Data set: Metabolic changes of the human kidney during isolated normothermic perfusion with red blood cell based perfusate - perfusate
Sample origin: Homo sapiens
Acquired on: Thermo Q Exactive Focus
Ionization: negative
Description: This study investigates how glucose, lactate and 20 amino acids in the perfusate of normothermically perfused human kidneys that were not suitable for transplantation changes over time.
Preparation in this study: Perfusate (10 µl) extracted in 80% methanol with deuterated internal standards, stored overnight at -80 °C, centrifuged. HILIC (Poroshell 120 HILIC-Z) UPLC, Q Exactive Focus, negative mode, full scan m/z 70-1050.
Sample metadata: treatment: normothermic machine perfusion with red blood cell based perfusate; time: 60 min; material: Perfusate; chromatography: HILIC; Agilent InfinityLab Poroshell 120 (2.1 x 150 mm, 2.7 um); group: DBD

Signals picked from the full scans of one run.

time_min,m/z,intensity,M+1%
7.24,119.069,3.0e4,-
7.25,381.958,3.3e4,-
7.27,194.046,3.2e4,-
7.28,373.061,5.8e4,-
7.35,276.077,1.6e5,-
7.35,248.080,3.7e4,-
7.37,457.136,5.2e4,-
7.37,322.988,4.4e4,-
7.38,196.903,5.7e4,-
7.39,119.000,3.1e4,-
7.40,140.986,8.5e4,-
7.42,163.840,1.2e5,-
7.42,192.911,7.0e4,-
7.44,111.020,9.4e4,-
7.44,107.016,4.4e4,-
7.44,151.022,4.1e4,-
7.45,125.900,3.3e4,-
7.46,284.117,3.5e4,-
7.47,119.069,3.1e4,-
7.48,195.906,1.9e5,-
7.48,116.972,4.7e4,-
7.49,143.991,4.6e4,-
7.51,304.977,1.0e5,-
7.52,382.955,1.2e5,-
7.52,165.837,1.1e5,-
7.52,278.077,6.3e4,-
7.52,297.079,4.9e4,-
7.52,287.081,3.3e4,-
7.52,303.981,3.1e4,-
7.53,127.001,2.3e5,-
7.54,332.084,1.0e5,-
7.54,280.978,5.1e4,-
7.55,216.981,4.1e4,-
7.55,196.853,3.5e4,-
7.55,321.003,3.4e4,-
7.56,105.017,1.0e5,-
7.57,125.900,3.6e4,-
7.60,125.900,3.1e4,-
7.63,319.006,8.3e4,-
7.63,232.105,4.1e4,-
7.64,279.981,2.5e5,-
7.64,346.025,8.2e4,-
7.65,190.859,7.1e4,-
7.66,125.900,3.0e4,-
7.68,276.986,1.1e5,-
7.68,287.081,3.1e4,-
7.68,119.070,3.4e4,-
7.70,283.029,2.2e5,-
7.70,374.149,1.2e5,-
7.70,153.017,7.2e4,-
7.71,218.033,1.6e5,-
7.71,118.927,6.4e4,-
7.72,105.989,3.6e4,-
7.73,192.856,3.9e4,-
7.73,466.142,3.2e4,-
7.73,473.094,3.3e4,-
7.75,463.093,8.4e4,-
7.75,280.986,4.3e4,-
7.76,224.073,1.3e5,-
7.76,366.163,7.0e4,-
7.77,204.056,3.8e4,-
7.77,219.034,4.0e4,-
7.78,282.033,7.2e4,-
7.79,162.049,8.9e4,-
7.79,448.131,4.3e4,-
7.80,264.072,2.2e5,-
7.80,286.025,1.0e5,-
7.80,547.168,5.9e4,-
7.80,214.047,4.4e4,-
7.80,373.152,3.0e4,-
7.81,205.052,1.1e5,-
7.81,161.935,8.7e4,-
7.81,296.991,4.4e4,-
7.82,261.059,8.2e4,-
7.83,249.095,2.4e5,-
7.83,381.101,4.6e4,-
7.83,268.048,3.5e4,-
7.83,104.021,5.4e4,-
7.84,245.114,3.6e4,-
7.85,321.080,1.6e5,-
7.85,185.093,7.4e4,-
7.85,125.900,4.1e4,-
7.88,267.072,4.7e4,-
7.88,176.056,4.1e4,-
7.89,114.028,4.2e4,-
7.92,156.944,5.9e4,-
7.92,287.082,4.8e4,-
7.92,241.082,1.1e5,-
7.92,344.135,1.0e5,-
7.92,117.019,6.5e4,-
7.92,204.942,3.0e4,-
7.93,149.045,1.9e5,7
7.94,167.083,4.5e4,-
7.94,168.089,3.1e4,-
7.95,153.992,4.4e4,-
7.96,125.900,5.8e4,-
7.97,72.993,3.7e4,-
7.97,165.005,2.3e5,-
7.97,347.084,6.2e4,-
7.97,144.038,4.9e4,-
7.97,247.124,4.7e4,-
7.98,230.016,1.8e5,-
7.98,181.008,4.1e4,-
7.98,119.001,3.4e4,-
7.98,131.035,2.1e5,-
7.98,266.946,1.4e5,-
7.98,166.013,1.1e5,-
7.98,85.029,8.4e4,-
7.98,251.998,3.8e4,-
7.99,102.028,3.4e4,-
8.00,181.138,4.8e4,-
8.00,119.070,3.6e4,-
8.00,117.049,3.0e4,-
8.02,168.018,7.0e4,-
8.02,125.900,6.1e4,-
8.02,375.168,3.6e4,-
8.02,249.024,3.6e4,-
8.04,124.066,6.2e4,-
8.06,349.099,1.3e5,15
8.06,147.066,1.9e5,-
8.07,123.902,1.8e5,-
8.07,147.946,4.5e4,-
8.07,181.009,3.2e4,-
8.07,71.014,2.6e5,-
8.07,270.063,4.0e4,-
8.08,152.996,8.9e4,-
8.08,218.103,1.9e5,11
8.08,306.993,1.7e5,-
8.08,75.009,1.5e5,-
8.08,229.144,1.3e5,16
8.08,376.164,1.2e5,-
8.08,125.024,6.4e4,-
8.09,281.099,4.4e4,-
8.09,221.049,4.4e4,-
8.09,187.051,3.2e4,-
8.12,181.136,8.0e4,-
8.12,119.069,4.3e4,-
8.12,181.009,4.0e4,-
8.12,549.183,3.6e4,-
8.12,255.072,3.2e4,-
8.13,156.912,5.7e4,-
8.14,220.048,2.2e5,-
8.15,125.900,6.8e4,-
8.15,286.047,4.6e4,-
8.16,206.072,4.6e4,-
8.16,181.005,8.0e4,-
8.16,257.087,4.2e4,-
8.17,361.135,2.5e5,-
8.17,299.007,1.5e5,-
8.17,159.887,3.2e4,-
8.18,181.008,7.3e4,-
8.18,267.091,4.2e4,-
8.19,181.138,5.8e4,-
8.20,160.061,1.3e5,-
8.21,158.910,3.8e4,-
8.21,178.944,3.6e4,-
8.21,362.138,3.9e4,-
8.21,364.154,3.4e4,-
8.22,207.068,1.8e5,-
8.22,181.136,8.2e4,-
8.22,207.139,3.0e4,-
8.23,71.014,2.1e5,-
8.23,249.061,3.2e4,-
8.24,116.035,6.3e4,-
8.24,559.186,3.5e4,-
8.24,328.124,1.4e5,-
8.24,125.900,4.8e4,-
8.25,323.095,1.2e5,-
8.25,468.157,6.7e4,-
8.25,305.996,5.2e4,-
8.25,326.109,3.7e4,-
8.26,363.150,2.2e5,-
8.26,308.098,2.0e5,-
8.26,229.119,1.6e5,-
8.26,310.150,6.4e4,-
8.26,399.127,4.5e4,-
8.26,292.115,3.4e4,-
8.26,450.147,3.2e4,-
8.27,278.092,1.2e5,-
8.28,137.035,7.8e4,-
8.28,125.900,4.6e4,-
8.29,71.014,2.1e5,-
8.29,246.071,1.2e5,-
8.29,227.960,9.4e4,-
8.29,181.135,7.9e4,-
8.29,263.074,1.6e5,-
8.29,375.058,5.8e4,-
8.29,119.069,4.2e4,-
8.30,203.053,1.8e5,-
8.30,181.138,7.5e4,-
8.30,561.201,5.2e4,-
8.30,210.038,4.1e4,-
8.30,415.121,3.1e4,-
8.30,309.101,3.0e4,-
8.30,286.047,3.8e4,-
8.31,119.000,3.8e4,-
8.32,144.066,5.6e4,-
8.32,280.092,4.1e4,-
8.32,107.016,3.9e4,-
8.32,476.143,3.5e4,-
8.33,284.049,1.7e5,-
8.33,373.141,1.7e5,-
8.33,281.997,5.9e4,-
8.33,181.008,5.7e4,-
8.33,239.030,4.0e4,-
8.33,119.070,3.2e4,-
8.34,287.078,3.7e4,-
8.35,71.014,1.8e5,-
8.36,346.150,1.1e5,-
8.36,312.166,6.0e4,-
8.38,209.064,3.3e4,-
8.38,353.144,3.1e4,-
8.39,127.076,9.2e4,-
8.39,472.142,3.8e4,-
8.39,71.014,1.3e5,-
8.39,215.129,5.9e4,-
8.39,125.900,4.8e4,-
8.39,835.861,3.1e4,-
8.40,141.067,1.4e5,-
8.40,284.982,8.5e4,-
8.40,267.060,4.7e4,-
8.40,147.045,4.0e4,-
8.41,365.120,1.6e5,-
8.41,838.837,1.1e5,-
8.42,125.900,5.1e4,-
8.43,432.136,5.1e4,-
8.44,475.110,4.1e4,-
8.44,348.040,5.1e4,-
8.45,138.860,4.4e4,-
8.45,397.133,3.5e4,-
8.45,286.047,3.3e4,-
8.48,71.014,7.4e4,-
8.50,125.900,4.7e4,-
8.52,384.970,4.4e4,-
8.55,411.109,5.1e4,-
8.58,305.100,3.9e4,-
8.59,346.992,3.9e4,-
8.60,173.045,4.6e4,-
8.62,187.072,1.7e5,8
8.65,226.075,3.4e4,-
8.65,417.173,3.0e4,-
8.67,171.077,4.8e4,-
8.68,125.900,4.7e4,-
8.69,186.017,3.5e4,-
8.70,270.034,3.8e4,-
8.70,173.056,3.1e4,-
8.71,125.900,4.3e4,-
8.71,157.872,3.2e4,-
8.71,248.052,3.0e4,-
8.72,222.947,4.5e4,-
8.76,140.986,8.8e4,-
8.84,125.900,4.5e4,-
8.85,201.113,6.9e4,-
8.86,204.086,1.5e5,-
8.87,245.139,5.5e4,-
8.88,125.900,4.2e4,-
8.89,279.089,2.4e5,-
8.90,180.956,3.8e4,-
8.90,119.071,3.3e4,-
8.91,140.986,8.6e4,-
8.91,158.061,3.2e4,-
8.93,310.114,3.0e4,-
8.93,362.016,3.0e4,-
8.96,178.072,3.4e4,-
8.96,177.096,6.4e4,-
8.96,162.077,3.1e4,-
8.99,214.022,4.6e4,-
8.99,254.981,3.9e4,-
9.01,125.900,3.6e4,-
9.01,119.070,3.4e4,-
9.05,154.965,2.4e5,-
9.05,123.027,4.2e4,-
9.05,304.070,3.3e4,-
9.06,339.093,1.5e5,-
9.06,306.086,7.3e4,-
9.08,431.140,5.9e4,-
9.08,155.874,5.7e4,-
9.09,434.115,4.4e4,-
9.09,150.039,4.2e4,-
9.09,149.047,3.8e4,-
9.09,140.986,9.2e4,-
9.10,125.900,3.8e4,-
9.11,98.967,6.2e4,-
9.11,306.130,4.7e4,-
9.12,119.001,3.5e4,-
9.14,216.853,1.0e5,-
9.14,243.899,3.0e4,-
9.17,243.135,5.9e4,-
9.17,190.859,3.5e4,-
9.17,125.900,3.1e4,-
9.18,118.999,4.0e4,-
9.20,399.114,8.3e4,17
9.21,245.043,3.3e4,-
9.22,402.088,1.6e5,-
9.22,375.069,5.2e4,-
9.26,464.108,3.2e4,-
9.26,211.082,3.1e4,-
9.28,141.067,3.7e4,-
9.29,186.060,4.5e4,-
9.31,119.001,3.6e4,-
9.36,292.115,1.2e5,-
9.38,119.000,3.9e4,-
9.38,209.041,4.3e4,-
9.39,114.020,3.4e4,-
9.44,140.986,9.4e4,-
9.45,230.122,3.0e4,-
9.46,262.069,6.3e4,-
9.46,467.152,6.0e4,-
9.47,198.074,5.3e4,-
9.47,202.048,3.0e4,-
9.47,156.945,3.1e4,-
9.49,332.084,2.3e5,12
9.49,119.000,4.4e4,-
9.49,310.009,3.3e4,-
9.49,163.999,3.1e4,-
9.50,131.037,3.7e4,-
9.52,411.093,1.2e5,15
9.53,229.119,2.3e5,-
9.53,271.004,7.3e4,-
9.53,206.010,6.6e4,-
9.59,283.078,3.0e4,-
9.60,135.030,4.8e4,-
9.62,119.001,3.6e4,-
9.63,135.029,5.3e4,-
9.63,142.975,3.2e4,-
9.65,157.976,4.2e4,-
9.66,196.059,5.1e4,-
9.68,91.003,5.2e4,-
9.71,135.029,8.6e4,-
9.71,119.947,3.1e4,-
9.72,171.077,3.3e4,-
9.77,135.030,1.3e5,-
9.77,160.061,7.5e4,-
9.77,224.096,6.5e4,-
9.77,140.971,3.2e4,-
9.79,346.992,2.2e5,-
9.80,119.070,4.4e4,-
9.80,141.061,3.5e4,-
9.81,232.979,6.6e4,-
9.84,231.023,2.4e5,-
9.86,101.981,4.0e4,-
9.86,158.989,3.7e4,-
9.87,213.012,4.0e4,-
9.88,176.983,7.3e4,-
9.88,154.947,4.3e4,-
9.89,223.020,1.6e5,-
9.89,220.971,5.5e4,-
9.90,140.972,3.3e4,-
9.91,428.102,1.4e5,-
9.91,173.957,3.6e4,-
9.94,189.997,4.5e4,-
9.94,143.991,4.3e4,-
9.96,144.975,3.0e4,-
9.96,120.012,4.1e4,-
9.98,119.001,4.1e4,-
9.98,140.973,3.1e4,-
9.99,368.081,1.7e5,-
9.99,149.045,8.1e4,-
10.00,181.009,7.0e4,-
10.01,157.970,3.0e4,-
10.01,140.986,5.6e4,-
10.02,187.072,1.1e5,11
10.02,450.085,4.8e4,-
10.02,119.070,3.5e4,-
10.03,102.056,3.5e4,-
10.05,123.989,7.1e4,-
10.06,159.077,5.9e4,-
10.06,116.035,5.8e4,-
10.07,201.025,1.1e5,-
10.07,245.043,5.2e4,-
10.07,122.032,3.0e4,-
10.08,145.098,1.2e5,-
10.09,326.109,3.2e4,-
10.10,235.973,2.3e5,-
10.12,217.030,8.5e4,-
10.14,240.080,9.1e4,-
10.14,119.070,4.6e4,-
10.14,243.055,3.3e4,-
10.15,140.986,5.0e4,-
10.16,119.001,4.3e4,-
10.16,215.032,2.6e5,-
10.16,217.003,1.1e5,-
10.17,236.971,1.5e5,-
10.20,278.981,5.4e4,-
10.23,171.066,1.8e5,-
10.24,119.069,4.8e4,-
10.25,125.900,3.1e4,-
10.26,122.033,3.7e4,-
10.26,127.076,3.0e4,-
10.28,128.035,2.4e5,-
10.28,119.000,4.6e4,-
10.30,154.965,2.3e5,-
10.32,119.001,3.8e4,-
10.33,158.046,1.3e5,-
10.33,118.927,3.4e4,-
10.34,143.915,6.7e4,-
10.34,130.051,5.2e4,-
10.37,122.033,4.2e4,-
10.39,201.113,4.3e4,-
10.40,116.921,5.3e4,-
